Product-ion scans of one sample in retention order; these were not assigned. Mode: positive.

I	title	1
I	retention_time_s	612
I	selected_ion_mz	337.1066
Mass | abundance
337.1035 | 999
83.9476 | 109
335.1439 | 59
190.9039 | 38
276.8669 | 38
295.1677 | 37
195.1325 | 26
201.0091 | 26
305.1782 | 26
280.9578 | 23
123.0948 | 22
270.9616 | 22
239.0925 | 21
267.1192 | 21
//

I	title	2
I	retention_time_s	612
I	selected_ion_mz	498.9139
Mass | abundance
226.9525 | 999
362.9283 | 270
158.9647 | 238
90.9773 | 141
294.9400 | 139
226.9219 | 120
497.2996 | 75
295.8961 | 73
298.9763 | 56
429.2938 | 56
115.0740 | 52
343.2144 | 52
365.1714 | 50
455.0302 | 50
295.1168 | 49
456.9675 | 47
495.8195 | 47
457.2858 | 45
157.8192 | 44
306.0117 | 44
320.8647 | 44
496.5935 | 44
227.2268 | 42
496.2766 | 42
496.3430 | 42
99.0783 | 40
158.8491 | 40
497.2208 | 40
//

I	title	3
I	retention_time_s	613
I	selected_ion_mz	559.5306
Mass | abundance
226.9517 | 999
158.9635 | 601
90.9770 | 411
218.9126 | 329
352.8968 | 265
224.9716 | 240
306.8950 | 209
161.0166 | 202
132.0627 | 183
147.0126 | 183
343.1685 | 183
207.0627 | 177
180.1072 | 171
185.8874 | 164
286.9832 | 164
295.9001 | 164
361.9678 | 164
556.0907 | 164
223.1070 | 158
268.9769 | 158
421.0738 | 158
514.3698 | 158
148.0848 | 152
320.9527 | 152
422.9857 | 152
296.0298 | 145
330.8457 | 145
436.8990 | 145
//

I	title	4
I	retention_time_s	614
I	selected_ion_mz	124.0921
Mass | abundance
84.0490 | 999
107.0497 | 500
//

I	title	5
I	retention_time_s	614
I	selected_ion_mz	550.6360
Mass | abundance
550.6312 | 999
298.3497 | 65
216.9274 | 18
158.9667 | 18
299.3491 | 17
226.9515 | 13
422.9693 | 12
531.7497 | 12
146.1936 | 11
296.3247 | 11
312.0228 | 11
541.8857 | 11
269.8783 | 10
518.9108 | 10
243.9419 | 9
508.0337 | 9
509.9906 | 9
294.9319 | 9
480.9441 | 9
483.2846 | 9
547.5878 | 9
548.6454 | 9
81.0257 | 9
300.3495 | 9
380.0253 | 9
411.2924 | 9
227.9475 | 8
485.0022 | 8
//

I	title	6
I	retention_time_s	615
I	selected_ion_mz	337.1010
Mass | abundance
337.1035 | 999
266.9895 | 55
184.8913 | 49
200.9895 | 43
335.1814 | 43
270.9738 | 42
100.0722 | 40
148.0156 | 35
169.0172 | 35
171.0168 | 35
132.9880 | 30
143.1154 | 29
279.1269 | 29
277.1445 | 27
312.0669 | 27
291.0539 | 26
158.9673 | 23
184.9850 | 23
269.0004 | 23
//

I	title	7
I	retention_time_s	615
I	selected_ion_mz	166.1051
Mass | abundance
124.0871 | 999
125.0817 | 140
148.0857 | 97
148.1079 | 46
109.0750 | 34
107.0390 | 32
83.0580 | 28
126.0784 | 28
123.0798 | 24
//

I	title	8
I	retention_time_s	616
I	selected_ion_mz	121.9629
Mass | abundance
121.9650 | 999
122.0969 | 408
122.0685 | 146
//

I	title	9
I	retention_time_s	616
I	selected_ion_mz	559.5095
Mass | abundance
226.9491 | 999
90.9761 | 771
158.9662 | 565
557.3640 | 224
254.9851 | 211
422.9626 | 184
218.9198 | 166
206.1360 | 152
102.0770 | 143
222.9795 | 139
191.0351 | 134
387.1995 | 130
252.9644 | 121
452.8957 | 121
227.9526 | 117
415.2317 | 117
140.0439 | 112
352.8928 | 112
355.1470 | 112
383.8171 | 112
493.3626 | 112
320.8563 | 108
457.2776 | 108
424.9192 | 103
230.9853 | 99
459.0568 | 99
501.3076 | 99
543.1116 | 99
//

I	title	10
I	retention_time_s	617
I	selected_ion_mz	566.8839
Mass | abundance
226.9528 | 999
362.9294 | 474
430.9129 | 269
563.3755 | 211
158.9610 | 191
267.2699 | 153
90.9749 | 140
300.2826 | 140
282.2781 | 116
301.8849 | 106
501.4196 | 106
367.1200 | 102
560.5441 | 102
434.1342 | 99
564.0909 | 99
501.1185 | 95
82.9505 | 89
306.0122 | 89
312.1467 | 89
362.8852 | 89
133.9636 | 85
229.9968 | 85
265.9332 | 85
270.2805 | 85
294.3235 | 85
361.1821 | 85
369.7919 | 85
548.5580 | 85
//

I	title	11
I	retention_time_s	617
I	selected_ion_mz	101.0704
Mass | abundance
101.0710 | 999
84.0890 | 26
//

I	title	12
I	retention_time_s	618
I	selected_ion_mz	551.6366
Mass | abundance
551.6324 | 999
299.3508 | 131
298.3445 | 91
550.0636 | 48
90.9742 | 44
95.8801 | 35
466.1151 | 35
216.9208 | 34
298.2698 | 31
505.9537 | 31
235.0183 | 29
481.1085 | 28
345.2327 | 26
482.9227 | 26
299.7115 | 24
549.3503 | 24
549.6252 | 24
242.0057 | 23
349.1361 | 23
81.0323 | 22
138.0975 | 22
272.0945 | 22
315.1841 | 22
412.9760 | 22
413.0309 | 22
546.1110 | 22
235.9734 | 21
244.8925 | 21
//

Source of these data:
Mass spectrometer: impact
Run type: standard
Method: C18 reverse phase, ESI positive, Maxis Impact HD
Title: Malawi Legume Study
